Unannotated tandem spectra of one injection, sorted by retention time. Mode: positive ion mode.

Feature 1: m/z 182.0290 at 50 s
90.9483 3
105.9352 7
116.9665 13
123.9456 6
130.9821 14
144.9975 11
149.9612 7
156.9976 8
159.0132 100
167.9719 5

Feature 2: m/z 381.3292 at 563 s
80.9485 1
95.0161 1
113.0167 1
123.0417 1
129.0480 10
131.0276 2
145.0428 15
147.0216 1
193.0838 1
209.0784 1
313.1452 1
345.2758 1
347.2873 2
363.3193 5
365.2979 3
381.3295 100

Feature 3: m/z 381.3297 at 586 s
113.0170 1
129.0480 12
131.0274 2
145.0429 15
147.0221 1
263.1978 1
345.2733 1
347.2876 2
363.3188 7
365.2984 3
381.3295 100

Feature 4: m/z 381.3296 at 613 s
113.0170 1
129.0480 12
131.0273 2
145.0428 15
147.0219 1
345.2722 1
347.2875 2
363.3189 7
365.2979 4
381.3295 100

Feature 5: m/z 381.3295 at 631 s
95.0164 1
113.0169 1
129.0481 12
131.0273 2
145.0428 16
147.0221 1
339.3815 1
345.2725 1
347.2880 2
363.3191 7
365.2985 3
381.3297 100

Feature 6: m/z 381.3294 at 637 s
95.0161 1
113.0169 1
129.0480 11
131.0272 2
145.0428 15
147.0220 1
339.3815 1
345.2719 1
347.2877 3
363.3191 6
365.2982 4
381.3296 100

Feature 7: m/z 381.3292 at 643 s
95.0163 1
113.0169 1
129.0481 11
131.0273 2
145.0429 15
147.0222 1
339.3815 1
340.3571 1
345.2732 1
347.2879 2
363.3193 7
365.2984 4
381.3297 100

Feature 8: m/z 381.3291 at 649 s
86.0605 1
89.0600 1
95.0161 1
109.1016 1
113.0170 1
129.0481 11
131.0272 2
145.0428 15
147.0221 1
195.1230 1
339.3813 2
340.3574 1
345.2740 1
347.2877 2
363.3192 7
365.2982 4
381.3297 100

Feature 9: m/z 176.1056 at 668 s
82.0530 9
93.0451 4
94.0529 11
95.0607 5
108.0684 4
134.0712 41
135.0790 100
153.0895 5
176.1055 48

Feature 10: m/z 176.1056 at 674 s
82.0530 9
93.0451 4
94.0529 12
95.0607 4
108.0684 4
134.0712 43
135.0789 100
153.0894 5
176.1055 46

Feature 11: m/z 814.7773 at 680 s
82.9898 22
85.1017 13
368.3885 100

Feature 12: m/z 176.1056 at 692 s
82.0530 8
93.0451 4
94.0529 11
95.0607 4
108.0684 4
134.0712 41
135.0789 100
153.0894 6
176.1055 48

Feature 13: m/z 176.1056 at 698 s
82.0530 8
93.0451 4
94.0529 11
95.0607 4
108.0683 4
134.0712 42
135.0789 100
153.0894 6
176.1054 46

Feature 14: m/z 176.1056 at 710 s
82.0531 8
93.0451 4
94.0529 11
95.0607 4
108.0684 4
134.0712 41
135.0790 100
153.0895 6
176.1056 48

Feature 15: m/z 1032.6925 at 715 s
131.0854 7
163.1481 5
173.1325 100
185.1326 7
187.1118 26
191.1432 19
255.2108 6
269.1903 5
273.2211 16
415.2477 4
433.2570 6
437.2931 4
733.4681 17
1015.6693 8

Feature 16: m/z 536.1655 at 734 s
91.0580 9
149.0450 14
167.0556 29
223.0636 4
225.0429 4
239.0950 8
281.0510 11
283.0303 6
299.0617 100
318.7917 4
336.8026 3
344.9764 14
359.0284 8
381.7995 4
415.0366 11
471.7962 4
489.8072 4
503.1095 4

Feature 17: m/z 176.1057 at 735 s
82.0531 8
93.0451 4
94.0529 12
95.0608 4
108.0685 5
134.0713 43
135.0790 100
153.0895 5
176.1056 46

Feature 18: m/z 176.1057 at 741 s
82.0530 8
93.0451 4
94.0529 12
95.0607 4
108.0684 4
134.0712 43
135.0789 100
153.0894 6
176.1055 45

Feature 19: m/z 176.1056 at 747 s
82.0531 9
93.0451 4
94.0529 12
95.0607 4
108.0684 4
134.0712 43
135.0789 100
153.0895 6
176.1055 47

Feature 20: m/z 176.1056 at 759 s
82.0530 8
93.0451 4
94.0529 11
95.0607 4
108.0685 4
134.0713 40
135.0790 100
153.0895 6
176.1055 48

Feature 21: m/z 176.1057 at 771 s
82.0531 8
93.0451 4
94.0529 12
95.0607 4
108.0684 5
134.0712 42
135.0790 100
153.0895 6
176.1055 46

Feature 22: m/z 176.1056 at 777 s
82.0531 8
93.0451 4
94.0529 12
95.0608 4
108.0685 5
134.0713 44
135.0790 100
153.0895 5
176.1056 46

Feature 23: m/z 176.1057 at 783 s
82.0530 8
93.0451 4
94.0529 12
95.0607 4
108.0684 4
134.0712 42
135.0789 100
153.0894 6
176.1055 47

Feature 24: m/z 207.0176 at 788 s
115.9644 100
116.9723 6
124.0871 4
133.9748 31
156.9907 12
165.0772 3
165.1135 8
165.9910 10
166.0979 3
184.0016 15
207.0174 4

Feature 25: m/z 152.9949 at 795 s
79.9970 8
88.0049 10
88.9530 13
89.0025 100
93.0705 3
97.0099 3
98.0077 34
100.0149 16
101.0116 18
111.0444 4
111.9687 92
112.0182 39
115.9644 4
117.9598 24
118.9677 4
129.9791 34
135.9703 13
140.9755 9
152.9948 7

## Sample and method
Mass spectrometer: Q Exactive
This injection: method: Q Exactive, positive mode, top5 DDA; run type: blank
Dataset: Pseudonitzschia Cell Extracts 191228
